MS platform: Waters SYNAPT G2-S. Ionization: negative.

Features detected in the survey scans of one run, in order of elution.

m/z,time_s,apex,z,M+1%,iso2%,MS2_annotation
391.159,140,1.5e3,-,-,-,
212.002,145,2.5e6,1,7,-,
178.051,145,1.5e6,1,8,-,C9H8NO3-
145.062,145,5.9e5,-,-,-,
250.072,145,2.4e4,-,-,-,
399.165,145,2.2e4,1,24,-,
289.038,145,2.1e4,1,12,-,
128.035,145,1.2e4,-,-,-,
383.044,145,9.0e3,-,-,-,
206.082,145,4.9e3,-,-,-,
399.093,145,3.8e3,-,-,-,
403.160,145,3.7e3,1,16,-,
165.056,145,3.5e3,-,-,-,
306.101,145,2.5e3,-,-,-,
353.086,145,2.2e3,-,-,-,
305.106,145,1.6e3,-,-,-,
287.023,148,4.3e5,-,-,-,
241.119,148,2.0e5,-,-,-,
207.066,148,2.4e4,-,-,-,
373.113,148,1.5e4,1,16,-,
401.181,148,1.4e4,1,24,-,
171.066,148,9.7e3,-,-,-,
443.191,148,4.9e3,-,-,-,
335.134,148,4.9e3,-,-,-,
195.066,148,4.7e3,-,-,-,
246.992,148,3.7e3,-,-,-,
395.096,148,3.3e3,-,-,-,
213.077,148,2.6e3,-,-,-,
525.123,148,2.6e3,-,-,-,
309.106,148,2.3e3,-,-,-,
425.106,148,1.3e3,-,-,-,
230.013,152,4.8e4,-,-,-,
371.134,152,1.8e4,-,-,-,
415.033,152,5.0e3,-,-,-,
197.082,152,3.9e3,-,-,-,
471.185,152,2.6e3,-,-,-,
369.118,152,2.0e3,-,-,-,
131.036,152,1.4e3,-,-,-,
259.028,156,5.2e4,-,-,-,C10H11O6S-
367.103,156,1.3e4,-,-,-,
257.012,156,1.2e4,-,-,-,
193.035,156,8.0e3,-,-,-,
177.056,156,4.7e3,-,-,-,
271.028,156,3.8e3,-,-,-,
299.076,156,3.2e3,-,-,-,
179.071,156,2.9e3,-,-,-,
387.165,160,1.2e5,-,-,-,
201.113,160,4.7e4,-,-,-,
343.139,160,1.8e4,1,16,-,
321.155,160,1.5e4,-,-,-,
341.123,160,1.5e4,-,-,-,
245.049,160,1.2e4,-,-,-,
379.103,160,1.2e4,-,-,-,
455.153,160,8.4e3,-,-,-,
199.098,160,7.7e3,-,-,-,
441.139,160,2.3e3,-,-,-,
347.134,160,2.1e3,-,-,-,
149.061,160,2.0e3,-,-,-,
205.050,160,1.8e3,-,-,-,
411.127,160,1.8e3,-,-,-,
203.002,165,3.6e5,-,-,-,C7H7O5S-
345.155,165,2.3e5,1,14,-,
350.087,165,8.9e4,-,-,-,
413.142,165,1.5e4,-,-,-,
447.222,165,8.4e3,-,-,-,
349.149,165,6.8e3,-,-,-,
157.087,165,4.0e3,-,-,-,
239.091,165,3.7e3,-,-,-,
183.066,165,2.7e3,-,-,-,
421.171,165,1.6e3,-,-,-,
469.167,165,1.5e3,-,-,-,
331.122,168,8.4e4,-,-,-,
295.129,168,1.5e4,-,-,-,
363.129,168,6.4e3,-,-,-,
243.124,168,5.4e3,-,-,-,
385.111,168,2.5e3,-,-,-,
477.103,168,1.8e3,-,-,-,
187.008,173,5.9e6,1,10,5,C7H7O4S-
107.050,173,5.0e5,1,6,-,C7H7O-
427.196,173,2.6e4,1,21,-,
351.070,173,1.4e3,-,-,-,
150.056,177,2.8e5,-,-,-,C8H8NO2-
273.007,177,1.5e4,-,-,-,
217.018,177,5.4e3,-,-,-,
225.076,177,2.7e3,-,-,-,
333.137,177,2.0e3,-,-,-,
397.150,177,1.6e3,-,-,-,
325.096,180,1.2e5,-,-,-,
203.002,180,4.2e4,-,-,-,C7H7O5S-
339.075,180,3.5e4,-,-,-,
123.045,180,6.0e3,-,-,-,
195.066,180,5.0e3,-,-,-,
227.091,180,1.9e3,-,-,-,
557.059,185,3.4e4,-,-,-,C22H21O15S-
145.062,185,2.2e4,-,-,-,
579.040,185,1.2e4,-,-,-,
447.221,185,1.2e4,1,20,-,
403.196,185,1.1e4,1,27,-,
401.180,185,9.7e3,-,-,-,
375.128,185,9.6e3,1,23,-,
401.142,185,9.5e3,-,-,-,
165.056,185,8.3e3,-,-,-,
429.211,185,6.9e3,-,-,-,
383.098,185,5.1e3,-,-,-,
233.012,185,2.7e3,-,-,-,
283.027,189,1.7e4,-,-,-,
459.149,189,1.0e4,-,-,-,
141.092,189,3.0e3,-,-,-,
508.089,189,2.8e3,-,-,-,
237.074,189,2.7e3,-,-,-,
481.130,189,2.6e3,-,-,-,
171.102,189,2.5e3,-,-,-,
497.237,193,1.2e4,-,-,-,
212.002,193,1.1e4,-,-,-,
219.123,193,3.4e3,-,-,-,
178.051,193,3.2e3,-,-,-,
349.149,193,2.1e3,-,-,-,
357.117,193,1.9e3,-,-,-,
425.106,193,1.5e3,-,-,-,
299.023,193,1.4e3,-,-,-,
321.155,197,3.1e3,-,-,-,
381.117,197,2.1e3,-,-,-,
507.147,197,2.0e3,-,-,-,
273.042,197,1.9e3,-,-,-,
393.119,197,1.7e3,-,-,-,
405.120,197,1.4e3,-,-,-,
162.023,197,1.3e3,-,-,-,
363.165,202,1.3e5,1,14,-,C16H27O9-
439.160,202,2.0e4,1,23,-,
431.152,202,1.4e4,-,-,-,C17H28NaO11-
267.135,202,7.5e3,-,-,-,
341.124,202,4.0e3,-,-,-,
441.174,202,3.7e3,1,23,-,
369.119,202,2.4e3,-,-,-,
303.053,202,2.2e3,-,-,-,
461.142,202,2.1e3,-,-,-,
259.028,202,1.9e3,-,-,-,
285.133,202,1.5e3,-,-,-,
265.105,202,1.4e3,-,-,-,
275.022,202,1.3e3,-,-,-,
455.158,205,2.2e3,1,24,-,
195.066,205,1.7e3,-,-,-,
245.049,209,1.4e5,-,-,-,C10H13O5S-
449.201,209,5.7e3,-,-,-,
453.175,209,5.1e3,-,-,-,
313.036,209,3.0e3,-,-,-,
385.148,209,2.2e3,1,17,-,
471.184,209,2.0e3,-,-,-,
361.150,213,9.1e3,-,-,-,
385.185,213,5.0e3,-,-,-,
425.180,213,4.7e3,1,17,-,
485.204,213,4.1e3,1,16,-,
383.132,213,3.7e3,-,-,-,
135.045,213,2.8e3,-,-,-,
208.062,213,1.6e3,-,-,-,
269.139,213,1.5e3,-,-,-,
191.071,213,1.4e3,-,-,-,
197.082,217,4.1e4,-,-,-,
219.064,217,2.9e4,1,10,-,
387.201,217,1.8e4,1,20,-,
153.092,217,1.2e4,-,-,-,
347.170,217,9.9e3,-,-,-,
167.035,217,4.7e3,-,-,-,
287.051,217,3.2e3,-,-,-,
455.189,217,2.9e3,-,-,-,
185.082,217,2.1e3,-,-,-,
217.048,217,1.6e3,-,-,-,
415.158,217,1.5e3,-,-,-,
207.064,222,6.7e3,-,-,-,
243.123,222,6.4e3,1,16,-,
273.007,222,3.1e3,-,-,-,
141.092,222,2.8e3,-,-,-,
265.106,222,2.6e3,-,-,-,
499.183,222,2.1e3,1,22,-,
275.051,222,1.7e3,-,-,-,
381.118,225,5.4e3,-,-,-,
343.139,225,5.0e3,-,-,-,
399.165,225,4.5e3,-,-,-,
367.102,225,3.2e3,-,-,-,
193.050,225,2.7e3,-,-,-,
325.093,230,1.6e4,-,-,-,
459.149,230,8.7e3,-,-,-,
383.170,230,6.1e3,-,-,-,
393.079,230,5.5e3,-,-,-,
193.036,230,3.2e3,-,-,-,
222.974,230,1.6e3,-,-,-,
345.155,233,1.8e5,1,15,-,
413.142,233,2.4e4,1,17,-,
385.168,233,8.5e3,-,-,-,
481.130,233,5.4e3,1,24,-,
447.222,233,4.4e3,1,21,-,
397.150,233,3.0e3,-,-,-,
549.118,233,2.4e3,1,35,-,
263.090,233,2.4e3,-,-,-,
377.144,233,2.3e3,-,-,-,
197.119,233,1.4e3,-,-,-,
229.145,233,1.4e3,-,-,-,
359.134,237,1.0e4,1,14,-,
245.140,237,5.4e3,-,-,-,
427.121,237,4.9e3,-,-,-,
183.103,237,4.6e3,-,-,-,
247.155,237,1.6e3,-,-,-,
473.128,237,1.6e3,-,-,-,
267.122,237,1.6e3,-,-,-,
425.144,242,4.0e4,-,-,-,C20H25O10-
217.017,242,3.6e4,-,-,-,C8H9O5S-
273.044,242,8.5e3,-,-,-,
457.133,242,3.6e3,1,16,-,
479.116,242,1.5e3,-,-,-,
401.180,245,7.2e3,-,-,-,
483.188,245,3.0e3,1,24,-,
469.074,245,2.9e3,-,-,-,
241.108,250,2.6e3,-,-,-,
265.107,250,2.1e3,-,-,-,
397.149,250,2.0e3,-,-,-,
345.155,253,7.8e4,1,15,-,
413.142,253,1.0e4,-,-,-,C17H26NaO10-
447.186,253,5.2e3,-,-,-,
394.095,253,1.5e3,-,-,-,
297.043,253,1.3e3,-,-,-,
187.098,258,4.4e4,1,10,-,C9H15O4-
209.080,258,2.2e4,-,-,-,
385.147,258,3.0e3,-,-,-,
425.146,258,2.7e3,-,-,-,
411.128,258,1.4e3,-,-,-,
467.195,258,1.4e3,-,-,-,
169.087,258,1.3e3,-,-,-,
259.028,262,9.1e3,-,-,-,
427.196,262,6.1e3,-,-,-,
433.208,262,2.7e3,-,-,-,
396.111,262,2.6e3,-,-,-,
399.128,262,1.5e3,-,-,-,
469.173,265,3.5e3,-,-,-,
449.202,265,2.4e3,-,-,-,
373.150,265,1.7e3,-,-,-,
153.093,265,1.3e3,-,-,-,
495.223,270,8.6e4,-,-,-,
337.137,270,1.1e4,-,-,-,C14H22N2NaO6-
243.124,270,5.0e3,-,-,-,
345.155,273,1.9e6,1,14,-,
269.150,273,3.3e5,1,11,1,C13H21N2O4-
691.316,273,1.9e5,-,-,-,
413.142,273,7.0e4,1,17,4,C17H26NaO10-
361.149,273,7.6e3,-,-,-,
145.062,273,5.9e3,-,-,-,
385.186,273,4.5e3,1,24,-,
411.202,273,2.9e3,1,26,-,
285.134,273,2.0e3,-,-,-,
405.176,278,7.0e4,1,18,-,
137.025,278,5.0e4,-,-,-,
347.169,278,3.5e4,-,-,-,
427.158,278,1.1e4,1,17,26,
445.206,278,4.6e3,1,33,-,
267.123,278,3.7e3,-,-,-,
361.187,278,1.8e3,-,-,-,
227.129,278,1.8e3,-,-,-,
495.145,278,1.5e3,-,-,-,
385.168,278,1.3e3,-,-,-,
201.023,282,5.0e3,-,-,-,
383.153,282,3.6e3,-,-,-,
481.172,282,1.3e3,-,-,-,
319.191,286,1.3e4,-,-,-,C19H27O4-
269.139,286,4.4e3,-,-,-,
217.018,286,3.8e3,-,-,-,
363.166,286,1.8e3,-,-,-,
429.110,290,4.1e3,-,-,-,
433.112,290,1.6e3,-,-,-,
521.186,290,1.6e3,-,-,-,
345.155,293,7.9e5,1,13,-,C16H25O8-
413.141,293,7.8e4,1,17,-,C17H26NaO10-
389.090,293,2.9e4,-,-,-,
481.129,293,1.1e4,1,18,-,
549.116,293,5.6e3,-,-,-,
444.071,293,3.7e3,-,-,-,
403.113,293,2.5e3,-,-,-,
467.194,293,1.5e3,-,-,-,
387.165,302,2.8e3,-,-,-,
377.084,302,1.3e3,-,-,-,
425.181,306,1.0e4,-,-,-,
185.118,306,3.5e3,-,-,-,
219.063,306,1.6e3,-,-,-,
389.144,306,1.4e3,-,-,-,
477.103,310,3.2e5,1,20,4,C22H21O12-
345.155,310,1.1e5,1,16,-,
499.084,310,7.4e4,1,21,5,
243.123,310,1.8e4,1,16,-,
413.142,310,1.3e4,-,-,-,
567.071,310,1.0e4,1,27,-,
265.105,310,8.0e3,1,8,-,C12H18NaO5-
199.134,310,7.5e3,-,-,-,
301.071,310,5.8e3,-,-,-,
635.058,310,4.7e3,1,25,-,
455.154,310,4.6e3,1,21,-,
576.019,310,3.6e3,-,-,-,
515.059,310,3.3e3,-,-,-,
481.129,310,2.4e3,-,-,-,
361.149,310,2.0e3,-,-,-,
229.018,310,1.8e3,-,-,-,
347.170,314,6.7e3,-,-,-,
263.129,314,3.1e3,-,-,-,
273.170,314,2.5e3,-,-,-,
413.218,314,1.6e3,-,-,-,
174.956,318,4.7e3,1,6,-,
447.222,318,2.1e3,1,22,-,
385.186,318,2.0e3,-,-,-,
407.191,318,1.9e3,-,-,-,
459.090,321,1.8e3,-,-,-,
443.190,321,1.6e3,-,-,-,
471.146,321,1.3e3,-,-,-,
405.175,326,2.6e3,-,-,-,
285.044,326,2.0e3,-,-,-,C12H13O6S-
130.967,326,1.7e3,-,-,-,
248.960,326,1.7e3,-,-,-,
409.185,330,6.3e3,1,22,-,
355.103,330,5.2e3,-,-,-,
383.170,330,3.9e3,-,-,-,
239.903,330,2.1e3,-,-,-,
274.112,330,2.0e3,-,-,-,
235.926,330,1.4e3,-,-,-,
367.012,330,1.3e3,-,-,-,
473.144,334,2.4e4,-,-,-,
199.098,334,7.1e3,-,-,-,
221.079,334,5.6e3,1,14,-,
445.190,334,3.6e3,-,-,-,
465.180,334,3.0e3,-,-,-,
185.118,334,1.9e3,-,-,-,
439.160,338,2.5e5,1,20,-,C21H27O10-
461.142,338,6.0e4,-,-,-,
339.108,338,1.6e4,-,-,-,
145.931,338,2.5e3,-,-,-,
383.134,338,1.9e3,-,-,-,
377.181,343,6.8e3,-,-,-,
449.202,343,3.3e3,-,-,-,
155.108,343,2.3e3,-,-,-,
385.111,343,2.2e3,-,-,-,
399.163,343,2.1e3,-,-,-,
401.145,346,2.3e3,-,-,-,
400.143,346,2.1e3,-,-,-,
437.107,346,1.9e3,-,-,-,
347.170,349,5.4e4,-,-,-,
415.157,349,8.0e3,-,-,-,
383.170,349,5.1e3,1,19,-,
385.185,349,4.6e3,1,17,-,
283.118,354,3.6e4,-,-,-,
243.123,354,2.2e3,-,-,-,
409.147,354,2.2e3,-,-,-,
199.097,358,2.3e4,-,-,-,
387.165,358,1.4e4,1,19,-,
345.154,358,1.1e4,1,19,-,
477.232,358,5.9e3,-,-,-,
443.173,358,4.7e3,-,-,-,
449.200,358,4.4e3,-,-,-,
412.205,358,3.2e3,-,-,-,
479.189,358,2.6e3,-,-,-,
259.155,358,2.0e3,-,-,-,
403.160,358,1.7e3,-,-,-,
413.143,358,1.7e3,-,-,-,
541.263,363,2.8e5,1,25,6,
469.209,363,3.5e4,1,20,-,
495.222,363,2.9e4,-,-,-,
445.207,363,2.7e4,-,-,-,
609.250,363,2.7e4,-,-,-,
467.194,363,2.5e4,1,21,-,
427.159,363,1.6e4,-,-,-,
259.027,363,1.5e4,-,-,-,
183.102,363,8.8e3,-,-,-,
517.204,363,6.2e3,-,-,-,
579.239,363,3.7e3,-,-,-,
407.191,363,3.2e3,1,21,-,
443.191,363,3.0e3,1,23,-,
269.175,363,2.8e3,-,-,-,
507.146,363,2.6e3,-,-,-,
361.149,363,2.2e3,-,-,-,
537.196,363,2.0e3,-,-,-,
274.111,363,1.5e3,-,-,-,
535.181,363,1.5e3,-,-,-,
453.175,366,5.8e4,1,23,-,
475.157,366,1.2e4,-,-,-,
201.113,366,6.3e3,-,-,-,
475.216,366,3.4e3,-,-,-,
271.155,366,2.9e3,-,-,-,
548.306,366,1.8e3,-,-,-,
425.144,366,1.4e3,-,-,-,
383.152,371,2.0e4,-,-,-,
453.142,371,1.7e4,-,-,-,
537.232,371,8.9e3,-,-,-,
387.201,371,6.5e3,-,-,-,
497.237,371,5.2e3,-,-,-,
527.284,371,4.9e3,1,29,-,
363.165,371,4.2e3,-,-,-,
455.152,371,4.0e3,-,-,-,
377.179,371,3.7e3,-,-,-,
246.074,371,3.0e3,2,18,-,
381.136,371,2.9e3,-,-,-,
385.149,371,2.6e3,-,-,-,
430.215,371,2.3e3,-,-,-,
223.096,371,2.2e3,-,-,-,
475.124,371,1.9e3,-,-,-,
499.214,371,1.4e3,-,-,-,
439.163,374,1.6e5,1,17,-,
